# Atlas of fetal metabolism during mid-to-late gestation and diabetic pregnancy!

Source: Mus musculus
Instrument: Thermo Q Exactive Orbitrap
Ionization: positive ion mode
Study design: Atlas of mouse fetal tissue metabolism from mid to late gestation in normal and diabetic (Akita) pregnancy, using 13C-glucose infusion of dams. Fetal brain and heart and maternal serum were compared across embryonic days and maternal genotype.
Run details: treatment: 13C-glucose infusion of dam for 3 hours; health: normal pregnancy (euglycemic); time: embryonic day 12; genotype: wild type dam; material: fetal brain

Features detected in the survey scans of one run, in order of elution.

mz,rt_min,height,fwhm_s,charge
312.024,20.18,5.4e3,18,-
313.932,20.18,5.1e3,17,-
334.872,20.18,4.5e3,21,-
378.871,20.24,1.0e4,87,-
390.875,20.24,7.4e3,53,-
125.019,20.24,4.7e3,45,-
277.198,20.24,4.4e3,38,-
144.042,20.30,6.4e3,194,-
225.122,20.30,5.3e3,35,-
211.169,20.30,5.2e3,132,-
227.199,20.30,4.7e3,63,-
91.054,20.30,4.6e3,32,-
212.070,20.36,1.4e4,31,-
162.070,20.36,7.9e3,201,-
154.990,20.36,6.3e3,32,-
264.932,20.36,6.1e3,146,-
330.200,20.36,5.6e3,80,-
168.945,20.42,4.1e4,180,-
124.041,20.42,1.2e4,208,-
119.085,20.42,4.8e3,49,-
205.118,20.42,4.6e3,32,-
212.052,20.48,1.6e4,73,-
212.114,20.48,1.6e4,59,-
212.341,20.48,5.9e3,101,-
484.893,20.48,5.9e3,39,-
212.077,20.53,1.2e4,91,-
228.950,20.53,1.2e4,160,-
212.120,20.53,1.0e4,46,-
292.907,20.53,7.7e3,153,-
536.162,20.53,5.2e3,38,-
164.929,20.59,1.6e4,173,-
206.943,20.59,1.2e4,160,-
406.886,20.59,7.3e3,146,-
296.916,20.59,6.2e3,101,-
342.168,20.59,5.4e3,184,-
161.049,20.59,5.1e3,53,-
358.886,20.59,4.5e3,35,-
143.039,20.65,1.3e5,256,-
140.971,20.65,3.3e4,163,-
268.892,20.65,1.4e4,160,-
171.088,20.65,4.9e3,63,-
212.126,20.71,5.5e4,10,-
262.937,20.71,9.0e3,153,-
321.911,20.71,6.5e3,170,-
212.065,20.77,2.4e4,21,-
180.963,20.83,8.9e3,156,-
423.181,20.83,6.5e3,108,-
250.932,20.83,6.1e3,142,-
545.996,20.83,4.7e3,24,-
277.972,20.83,4.4e3,21,-
212.129,20.88,5.4e4,42,1
142.948,20.88,2.6e4,176,-
362.896,20.88,1.1e4,156,-
298.920,20.88,5.9e3,146,-
161.998,20.88,5.0e3,122,-
127.075,20.88,4.9e3,128,-
172.169,20.88,4.4e3,59,-
91.054,20.88,3.7e3,28,-
212.057,20.94,3.4e4,35,-
180.044,20.94,2.9e4,207,-
422.862,20.94,8.0e3,163,-
143.070,20.94,6.6e3,205,-
220.924,20.94,5.2e3,76,-
208.190,20.94,4.8e3,49,-
198.016,20.94,4.7e3,128,-
110.060,20.94,4.5e3,122,-
212.108,21.00,1.9e4,167,-
300.922,21.00,1.2e4,163,-
271.089,21.00,6.1e3,142,-
452.878,21.00,5.4e3,56,-
222.920,21.00,4.6e3,31,-
221.022,21.00,4.2e3,28,-
178.956,21.06,4.8e3,14,-
178.968,21.12,1.7e4,153,-
306.927,21.12,6.7e3,153,-
340.039,21.12,5.5e3,73,-
118.050,21.12,5.4e3,160,-
272.257,21.12,4.4e3,45,-
284.919,21.12,4.4e3,35,-
212.175,21.17,2.7e4,45,-
212.135,21.17,1.7e4,70,-
187.944,21.17,7.3e3,149,-
263.959,21.17,4.9e3,21,-
191.027,21.23,5.0e3,21,-
294.024,21.23,4.9e3,94,-
203.955,21.29,2.6e4,166,-
218.948,21.29,2.3e4,163,-
145.018,21.29,2.0e4,266,-
143.048,21.29,9.2e3,201,-
122.970,21.29,6.7e3,153,-
211.848,21.29,5.7e3,86,-
358.886,21.29,5.5e3,55,-
224.940,21.29,5.2e3,97,-
179.010,21.29,4.5e3,66,-
165.067,21.35,1.8e4,177,-
260.996,21.35,1.0e4,153,-
184.961,21.35,9.6e3,156,-
259.962,21.35,7.5e3,146,-
159.101,21.35,5.5e3,208,-
212.061,21.41,5.6e4,108,-
273.959,21.41,5.1e4,173,-
219.982,21.41,3.6e4,177,-
297.959,21.41,2.8e4,179,-
142.005,21.41,2.7e4,167,-
157.028,21.41,1.3e4,177,-
232.190,21.41,5.1e3,101,-
124.043,21.41,4.6e3,86,-
166.064,21.46,2.4e4,197,-
120.023,21.46,1.6e4,212,-
245.019,21.46,9.9e3,156,-
212.071,21.46,9.8e3,32,-
199.014,21.46,4.5e3,24,-
199.995,21.52,2.7e4,160,-
274.992,21.52,2.5e4,183,-
340.914,21.52,1.9e4,170,-
125.038,21.52,1.4e4,194,-
359.920,21.52,1.1e4,153,-
257.966,21.52,5.9e3,149,-
354.034,21.52,5.0e3,100,-
129.065,21.52,5.0e3,97,-
139.075,21.52,4.6e3,136,-
188.164,21.52,4.5e3,35,-
215.973,21.58,1.9e4,156,-
130.049,21.58,1.1e4,248,-
180.002,21.58,1.1e4,156,-
277.956,21.58,1.0e4,162,-
216.047,21.58,8.2e3,160,-
222.945,21.58,8.0e3,156,-
278.927,21.58,6.5e3,139,-
437.923,21.58,6.2e3,135,-
294.055,21.58,5.7e3,149,-
227.199,21.58,5.0e3,28,-
164.024,21.58,4.7e3,90,-
122.096,21.58,4.6e3,31,-
538.836,21.58,4.2e3,24,-
197.016,21.64,7.9e4,180,-
198.000,21.64,3.3e4,190,-
163.029,21.64,2.1e4,219,-
217.949,21.64,9.2e3,149,-
325.959,21.64,8.2e3,153,-
223.985,21.64,8.1e3,146,-
200.950,21.64,6.7e3,139,-
151.086,21.64,4.5e3,38,-
100.039,21.64,4.5e3,52,-
212.128,21.70,6.1e4,55,-
167.046,21.70,1.1e4,205,-
223.953,21.70,8.1e3,153,-
142.051,21.70,7.2e3,160,-
384.904,21.70,6.4e3,146,-
280.982,21.70,5.9e3,80,-
375.923,21.70,5.9e3,111,-
217.006,21.70,5.7e3,114,-
239.931,21.70,5.4e3,111,-
212.074,21.75,1.5e4,100,-
196.966,21.75,1.3e4,167,-
203.006,21.75,1.2e4,160,-
198.961,21.75,1.1e4,156,-
205.118,21.75,5.9e3,45,-
545.996,21.75,5.6e3,62,-
207.072,21.75,5.2e3,94,-
234.089,21.75,3.6e3,24,-
337.939,21.81,9.4e3,153,-
403.936,21.81,9.0e3,149,-
215.101,21.81,8.6e3,218,-
82.014,21.81,6.7e3,170,-
220.177,21.81,5.2e3,83,-
223.979,21.81,5.2e3,76,-
175.989,21.81,5.1e3,73,-
193.143,21.81,4.8e3,177,-
222.920,21.81,3.9e3,17,-
250.993,21.87,3.0e4,173,-
203.993,21.87,1.1e4,149,-
304.935,21.87,7.0e3,135,-
258.927,21.87,6.3e3,139,-
277.972,21.87,6.0e3,79,-
206.102,21.87,5.2e3,187,-
284.987,21.87,5.0e3,125,-
253.965,21.87,4.7e3,80,-
150.026,21.87,4.6e3,24,-
263.959,21.87,4.4e3,45,-
240.170,21.87,4.1e3,24,-
212.012,21.92,2.7e4,80,-
240.047,21.92,4.2e3,48,-
384.219,21.92,4.1e3,31,-
168.043,21.98,1.3e4,226,-
140.021,21.98,5.9e3,167,-
304.986,21.98,4.2e3,69,-
254.062,22.04,6.4e3,114,-
223.050,22.04,6.3e3,177,-
335.905,22.04,4.8e3,45,-
213.064,22.04,4.7e3,45,-
116.107,22.04,4.1e3,97,-
296.925,22.09,2.4e4,173,-
212.138,22.09,1.3e4,52,-
218.983,22.09,7.3e3,153,-
437.896,22.09,7.1e3,139,-
282.924,22.09,6.2e3,139,-
201.972,22.09,6.1e3,135,-
118.100,22.09,5.1e3,31,-
213.132,22.09,4.9e3,31,-
